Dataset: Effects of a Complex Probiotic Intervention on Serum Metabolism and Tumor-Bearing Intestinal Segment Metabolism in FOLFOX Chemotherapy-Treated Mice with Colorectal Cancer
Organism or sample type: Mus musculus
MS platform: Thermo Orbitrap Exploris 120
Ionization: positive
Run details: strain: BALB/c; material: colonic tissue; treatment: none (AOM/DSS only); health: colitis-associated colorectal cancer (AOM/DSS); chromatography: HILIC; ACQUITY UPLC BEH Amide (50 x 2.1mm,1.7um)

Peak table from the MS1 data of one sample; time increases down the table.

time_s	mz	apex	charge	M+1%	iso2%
224	255.098	3.0e5	-	-	-
224	147.168	2.5e5	-	-	-
224	191.040	3.3e5	-	-	-
224	265.111	3.0e5	-	-	-
224	329.219	2.6e5	-	-	-
224	412.248	2.1e5	-	-	-
225	254.019	9.6e5	-	-	-
225	431.119	9.6e5	-	-	-
225	195.003	9.2e5	-	-	-
225	475.083	8.8e5	-	-	-
225	453.101	8.5e5	-	-	-
225	198.052	6.2e5	-	-	-
225	375.199	4.7e5	-	-	-
225	497.065	4.1e5	-	-	-
225	449.128	4.0e5	-	-	-
225	227.114	3.2e5	-	-	-
225	318.166	2.9e5	-	-	-
225	320.036	2.4e5	-	-	-
225	176.992	1.8e5	-	-	-
225	160.097	1.6e5	-	-	-
225	360.978	1.3e5	-	-	-
225	338.183	1.2e5	-	-	-
225	373.219	1.2e5	-	-	-
225	359.124	1.1e5	-	-	-
225	205.118	9.8e4	-	-	-
226	176.103	1.7e6	1	7	-
226	170.092	1.0e6	-	-	-
226	198.085	9.8e5	-	-	-
226	276.001	9.3e5	1	15	-
226	429.062	8.8e5	-	-	-
226	159.076	6.9e5	-	-	-
226	213.098	6.3e5	-	-	-
226	367.073	5.8e5	-	-	-
226	385.129	4.0e5	-	-	-
226	158.092	4.0e5	-	-	-
226	314.171	3.7e5	-	-	-
226	270.119	3.4e5	-	-	-
226	578.304	3.1e5	-	-	-
226	451.044	3.0e5	-	-	-
226	284.135	3.0e5	-	-	-
226	129.066	2.9e5	-	-	-
226	298.187	2.7e5	-	-	-
226	95.060	2.3e5	-	-	-
226	333.060	2.3e5	-	-	-
226	189.134	2.3e5	-	-	-
226	289.187	2.2e5	-	-	-
226	445.037	2.2e5	-	-	-
226	215.139	2.1e5	-	-	-
226	168.077	1.8e5	-	-	-
226	119.118	1.7e5	-	-	-
226	229.058	1.6e5	-	-	-
226	375.260	1.5e5	-	-	-
226	401.214	1.4e5	-	-	-
226	388.254	1.3e5	-	-	-
226	75.055	1.3e5	-	-	-
226	323.096	1.3e5	-	-	-
226	328.057	1.3e5	-	-	-
226	229.154	1.2e5	-	-	-
226	87.044	1.2e5	-	-	-
226	115.086	1.2e5	-	-	-
226	467.018	1.2e5	-	-	-
226	255.145	9.9e4	-	-	-
226	145.097	9.8e4	-	-	-
226	364.000	9.7e4	-	-	-
226	113.071	9.5e4	-	-	-
226	102.055	1.5e6	-	-	-
226	147.113	1.2e6	1	8	-
226	136.064	1.1e6	-	-	-
226	361.059	9.7e5	-	-	-
226	198.038	9.2e5	-	-	-
226	89.055	6.5e5	-	-	-
226	153.071	5.7e5	-	-	-
226	284.160	5.6e5	1	16	-
226	383.041	5.5e5	-	-	-
226	156.149	5.4e5	-	-	-
226	207.998	5.2e5	-	-	-
226	214.059	3.9e5	-	-	-
226	107.065	3.8e5	-	-	-
226	389.055	3.3e5	-	-	-
226	127.123	3.0e5	-	-	-
226	252.033	2.8e5	-	-	-
226	220.020	2.8e5	-	-	-
226	176.116	2.6e5	-	-	-
226	377.035	2.5e5	-	-	-
226	399.016	2.3e5	-	-	-
226	339.065	2.1e5	-	-	-
226	169.058	2.0e5	-	-	-
226	219.134	2.0e5	-	-	-
226	149.057	2.0e5	-	-	-
226	226.211	2.0e5	-	-	-
226	355.041	1.8e5	-	-	-
226	173.103	1.6e5	-	-	-
226	159.113	1.5e5	-	-	-
226	345.078	1.5e5	-	-	-
226	371.240	1.5e5	-	-	-
226	214.012	1.4e5	-	-	-
226	269.161	1.4e5	-	-	-
226	251.167	1.3e5	-	-	-
226	74.071	1.3e5	-	-	-
226	211.056	1.2e5	-	-	-
226	230.051	1.2e5	-	-	-
226	128.143	1.1e5	-	-	-
226	235.994	1.1e5	-	-	-
226	114.077	1.1e5	-	-	-
226	259.249	1.1e5	-	-	-
226	116.082	1.1e5	-	-	-
226	268.010	1.0e5	-	-	-
227	214.006	1.1e6	-	-	-
227	246.181	8.0e5	-	-	-
227	243.109	7.4e5	-	-	-
227	229.980	4.2e5	-	-	-
227	126.102	3.2e5	-	-	-
227	177.024	3.1e5	-	-	-
227	163.050	1.8e5	-	-	-
227	311.983	1.8e5	-	-	-
227	227.034	1.7e5	-	-	-
227	70.065	1.7e5	-	-	-
227	303.141	1.5e5	-	-	-
227	274.014	1.3e5	-	-	-
227	296.009	1.0e5	-	-	-
228	142.134	4.5e5	-	-	-
228	203.139	1.9e5	-	-	-
228	298.983	1.7e5	-	-	-
228	249.108	1.6e5	-	-	-
228	288.130	1.6e5	-	-	-
228	346.172	1.5e5	-	-	-
228	186.123	1.4e5	-	-	-
228	314.958	1.2e5	-	-	-
228	129.138	1.1e5	-	-	-
228	404.225	1.0e5	-	-	-
228	140.057	9.6e4	-	-	-
228	233.070	9.1e4	-	-	-
228	150.013	9.1e4	-	-	-
229	89.107	1.3e6	-	-	-
229	276.191	1.0e6	1	12	-
229	128.953	3.4e5	-	-	-
229	103.123	2.2e5	-	-	-
229	288.228	1.1e5	-	-	-
229	346.059	8.9e4	-	-	-
229	91.050	7.1e5	-	-	-
229	347.043	3.2e5	-	-	-
229	369.026	2.5e5	-	-	-
229	245.124	1.9e5	-	-	-
229	145.133	1.3e5	-	-	-
229	325.049	1.1e5	-	-	-
230	134.045	1.7e6	1	5	-
230	199.990	7.3e5	-	-	-
230	107.967	5.5e5	-	-	-
230	384.115	4.3e5	-	-	-
230	193.982	4.2e5	-	-	-
230	333.028	4.0e5	-	-	-
230	355.010	3.4e5	-	-	-
230	88.039	2.4e5	-	-	-
230	297.967	2.2e5	-	-	-
230	257.124	1.7e5	-	-	-
230	123.941	1.4e5	-	-	-
230	349.002	1.4e5	-	-	-
230	116.034	1.2e5	-	-	-
230	216.035	1.2e5	-	-	-
230	313.941	9.8e4	-	-	-
231	215.964	3.1e5	-	-	-
231	238.017	2.2e5	-	-	-
231	283.165	2.2e5	-	-	-
231	284.968	1.7e5	-	-	-
231	262.986	1.7e5	-	-	-
231	357.213	1.7e5	-	-	-
231	370.985	1.5e5	-	-	-
231	311.033	1.5e5	-	-	-
231	178.993	1.3e5	-	-	-
231	259.999	1.3e5	-	-	-
231	218.125	1.3e5	-	-	-
231	239.983	1.1e5	-	-	-
231	289.052	1.0e5	-	-	-
231	213.018	9.9e4	-	-	-
231	220.118	5.9e5	-	-	-
231	324.097	5.7e5	-	-	-
231	156.102	3.0e5	-	-	-
231	303.130	2.6e5	-	-	-
231	175.108	2.5e5	-	-	-
231	258.144	1.8e5	-	-	-
231	300.942	1.4e5	-	-	-
231	278.960	1.4e5	-	-	-
231	291.077	1.3e5	-	-	-
231	158.081	1.1e5	-	-	-
231	233.915	1.0e5	-	-	-
231	265.020	1.0e5	-	-	-
232	280.035	1.6e6	-	-	-
232	203.150	1.5e6	-	-	-
232	184.073	1.4e6	-	-	-
232	276.166	1.4e6	-	-	-
232	361.183	1.4e6	-	-	-
232	286.043	1.2e6	-	-	-
232	219.097	1.1e6	-	-	-
232	331.209	6.6e5	1	14	-
232	140.002	6.5e5	-	-	-
232	320.056	5.9e5	-	-	-
232	162.076	4.4e5	-	-	-
232	430.205	2.3e5	-	-	-
232	206.055	2.3e5	-	-	-
232	402.209	2.0e5	-	-	-
